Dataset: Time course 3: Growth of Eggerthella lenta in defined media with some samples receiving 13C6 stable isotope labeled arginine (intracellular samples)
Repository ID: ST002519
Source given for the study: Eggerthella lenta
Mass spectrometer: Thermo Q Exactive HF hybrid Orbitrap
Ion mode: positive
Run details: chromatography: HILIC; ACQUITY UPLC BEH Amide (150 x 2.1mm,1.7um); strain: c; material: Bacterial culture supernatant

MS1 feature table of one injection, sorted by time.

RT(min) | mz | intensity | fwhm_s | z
8.51 | 188.0350 | 1.3e5 | 5 | -
8.52 | 224.1455 | 3.5e5 | 3 | -
8.52 | 252.1984 | 7.3e4 | 3 | -
8.52 | 268.9834 | 6.9e4 | 3 | -
8.52 | 347.0652 | 4.5e4 | 3 | -
8.53 | 84.0445 | 7.1e5 | 7 | -
8.53 | 90.0551 | 5.0e5 | 22 | -
8.53 | 191.0409 | 2.1e5 | 4 | -
8.53 | 210.0593 | 1.2e5 | 101 | -
8.53 | 242.0230 | 1.1e5 | 3 | -
8.53 | 101.0711 | 1.1e5 | 7 | -
8.53 | 132.1044 | 7.0e4 | 5 | -
8.53 | 152.1080 | 6.4e4 | 7 | -
8.53 | 196.1524 | 6.3e4 | 6 | -
8.53 | 192.0438 | 5.8e4 | 3 | -
8.53 | 118.0883 | 5.4e4 | 14 | -
8.53 | 245.9938 | 5.4e4 | 3 | -
8.53 | 540.3317 | 4.3e4 | 6 | 2
8.53 | 195.1231 | 4.2e4 | 5 | -
8.53 | 198.1237 | 4.2e4 | 8 | -
8.54 | 214.1293 | 7.0e4 | 13 | -
8.54 | 233.1218 | 5.5e4 | 13 | -
8.55 | 196.1789 | 1.7e5 | 16 | -
8.56 | 198.1769 | 2.3e5 | 5 | -
8.56 | 196.1801 | 1.7e5 | 21 | -
8.56 | 250.1778 | 5.7e4 | 30 | -
8.56 | 150.1127 | 5.4e4 | 4 | -
8.57 | 169.0586 | 6.2e5 | 6 | -
8.57 | 251.1753 | 2.5e5 | 4 | -
8.57 | 92.0370 | 2.0e5 | 3 | -
8.57 | 170.0620 | 2.0e5 | 3 | -
8.57 | 268.1405 | 8.7e4 | 4 | -
8.57 | 185.0329 | 8.4e4 | 4 | -
8.57 | 151.0480 | 5.6e4 | 4 | -
8.57 | 203.1032 | 4.6e4 | 3 | -
8.57 | 364.9371 | 4.0e4 | 6 | -
8.58 | 175.1192 | 7.2e5 | 4 | 1
8.58 | 265.0123 | 5.3e5 | 4 | -
8.58 | 222.1716 | 4.2e5 | 3 | -
8.58 | 286.9939 | 2.5e5 | 5 | -
8.58 | 369.0469 | 1.8e5 | 4 | -
8.58 | 122.0813 | 1.8e5 | 13 | -
8.58 | 346.0097 | 1.7e5 | 5 | -
8.58 | 83.0605 | 1.5e5 | 6 | -
8.58 | 372.0553 | 1.3e5 | 4 | -
8.58 | 370.0545 | 1.3e5 | 4 | -
8.58 | 214.9718 | 1.3e5 | 9 | -
8.58 | 156.0769 | 1.0e5 | 4 | -
8.58 | 267.0123 | 1.0e5 | 4 | -
8.58 | 391.0287 | 9.6e4 | 4 | -
8.58 | 181.1390 | 8.6e4 | 4 | -
8.58 | 200.9963 | 8.0e4 | 8 | -
8.58 | 414.0187 | 7.2e4 | 5 | -
8.58 | 182.0927 | 7.0e4 | 4 | -
8.58 | 394.0375 | 6.7e4 | 4 | -
8.58 | 529.0169 | 5.0e4 | 3 | -
8.58 | 235.0019 | 5.0e4 | 4 | -
8.58 | 473.0346 | 4.5e4 | 5 | -
8.60 | 190.1191 | 1.0e5 | 4 | -
8.60 | 392.0368 | 8.8e4 | 5 | -
8.60 | 176.1033 | 7.0e4 | 4 | -
8.60 | 319.1327 | 6.5e4 | 3 | -
8.60 | 451.0528 | 5.5e4 | 4 | -
8.60 | 550.9982 | 4.4e4 | 4 | -
8.62 | 268.2057 | 6.4e5 | 4 | -
8.62 | 305.2288 | 3.1e5 | 2 | -
8.62 | 150.0140 | 2.6e5 | 8 | -
8.62 | 70.0653 | 2.5e5 | 17 | -
8.62 | 244.1296 | 2.4e5 | 2 | -
8.62 | 196.1805 | 1.8e5 | 8 | -
8.62 | 264.0045 | 1.5e5 | 4 | -
8.62 | 239.1802 | 1.3e5 | 4 | -
8.62 | 251.1820 | 1.1e5 | 3 | -
8.62 | 267.2026 | 7.4e4 | 3 | -
8.62 | 240.1828 | 6.7e4 | 4 | -
8.62 | 162.0762 | 5.5e4 | 6 | -
8.62 | 413.0111 | 4.4e4 | 4 | -
8.63 | 214.1225 | 7.3e4 | 17 | -
8.63 | 198.1962 | 6.1e4 | 9 | -
8.65 | 214.0309 | 3.4e5 | 10 | -
8.65 | 214.1504 | 2.3e5 | 2 | -
8.65 | 205.9747 | 1.4e5 | 8 | -
8.65 | 106.0864 | 1.0e5 | 49 | -
8.65 | 214.9773 | 9.8e4 | 22 | -
8.65 | 196.1836 | 6.9e4 | 2 | -
8.65 | 204.9667 | 4.8e4 | 6 | -
8.65 | 165.0638 | 4.6e4 | 14 | -
8.65 | 228.2326 | 4.2e4 | 18 | -
8.66 | 114.0664 | 1.6e5 | 23 | -
8.66 | 227.9568 | 1.2e5 | 5 | -
8.66 | 125.0712 | 9.3e4 | 58 | -
8.67 | 214.1191 | 1.1e5 | 22 | -
8.67 | 132.1044 | 4.3e4 | 9 | -
8.67 | 260.1874 | 4.2e4 | 6 | -
8.67 | 303.8843 | 4.1e4 | 7 | -
8.67 | 239.1496 | 4.0e4 | 4 | -
8.68 | 74.0984 | 5.7e4 | 6 | -
8.69 | 214.0741 | 5.3e5 | 49 | 1
8.69 | 170.0965 | 9.7e4 | 73 | -
8.69 | 237.1653 | 8.4e4 | 6 | -
